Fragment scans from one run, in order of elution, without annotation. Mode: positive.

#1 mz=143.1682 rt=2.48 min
│ mass │ Abund │
│ 56.9652 │ 3 │
│ 72.9373 │ 2 │
│ 84.9600 │ 100 │
│ 102.9705 │ 23 │
│ 116.9723 │ 7 │
│ 117.9795 │ 3 │
│ 120.9812 │ 9 │
│ 126.0552 │ 4 │
│ 143.1688 │ 3 │

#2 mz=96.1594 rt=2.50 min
│ mass │ Abund │
│ 55.9347 │ 16 │
│ 56.9653 │ 90 │
│ 60.9868 │ 18 │
│ 69.0337 │ 17 │
│ 78.9973 │ 100 │
│ 88.0236 │ 27 │
│ 92.0784 │ 11 │

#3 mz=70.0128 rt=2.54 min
│ mass │ Abund │
│ 56.9653 │ 100 │
│ 58.5052 │ 3 │
│ 67.5102 │ 29 │

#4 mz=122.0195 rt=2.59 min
│ mass │ Abund │
│ 56.9652 │ 15 │
│ 61.0402 │ 3 │
│ 69.9514 │ 3 │
│ 79.0546 │ 11 │
│ 84.9599 │ 100 │
│ 87.8699 │ 2 │
│ 97.0077 │ 12 │
│ 99.0034 │ 3 │
│ 102.8512 │ 2 │
│ 102.9705 │ 16 │
│ 105.0035 │ 9 │
│ 122.0195 │ 71 │

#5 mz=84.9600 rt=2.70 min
│ mass │ Abund │
│ 56.9652 │ 100 │
│ 71.9520 │ 7 │
│ 84.9599 │ 51 │

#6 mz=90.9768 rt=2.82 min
│ mass │ Abund │
│ 56.9653 │ 100 │
│ 79.0181 │ 10 │
│ 88.0234 │ 12 │

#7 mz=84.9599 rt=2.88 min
│ mass │ Abund │
│ 56.9652 │ 100 │
│ 71.9521 │ 7 │
│ 84.9599 │ 50 │

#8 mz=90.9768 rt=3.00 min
│ mass │ Abund │
│ 56.9652 │ 100 │
│ 79.0181 │ 8 │
│ 88.0233 │ 13 │

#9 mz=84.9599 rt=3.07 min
│ mass │ Abund │
│ 56.9653 │ 100 │
│ 71.9521 │ 6 │
│ 84.9600 │ 56 │

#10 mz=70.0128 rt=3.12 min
│ mass │ Abund │
│ 56.9653 │ 100 │
│ 58.5051 │ 2 │
│ 67.5102 │ 28 │

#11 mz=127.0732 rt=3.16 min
│ mass │ Abund │
│ 56.9653 │ 12 │
│ 67.9352 │ 3 │
│ 68.9524 │ 2 │
│ 68.9825 │ 3 │
│ 82.0654 │ 3 │
│ 84.0810 │ 13 │
│ 84.9600 │ 100 │
│ 85.9633 │ 2 │
│ 86.0602 │ 2 │
│ 86.9560 │ 2 │
│ 86.9644 │ 2 │
│ 86.9929 │ 7 │
│ 97.0078 │ 21 │
│ 99.0035 │ 65 │
│ 100.0245 │ 21 │
│ 102.9706 │ 21 │
│ 105.0036 │ 21 │
│ 116.9664 │ 3 │
│ 118.0353 │ 14 │
│ 120.9811 │ 11 │
│ 123.0141 │ 9 │

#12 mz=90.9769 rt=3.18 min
│ mass │ Abund │
│ 56.9653 │ 100 │
│ 72.9375 │ 2 │
│ 79.0181 │ 9 │
│ 88.0234 │ 12 │

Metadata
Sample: method: positive mode, data-dependent MS2, Q Exactive; run type: pooled QC
Data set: Metabolomics Workbench ST000288 - GNPS - Metabolomic profiling of AML Cell Lines
MassIVE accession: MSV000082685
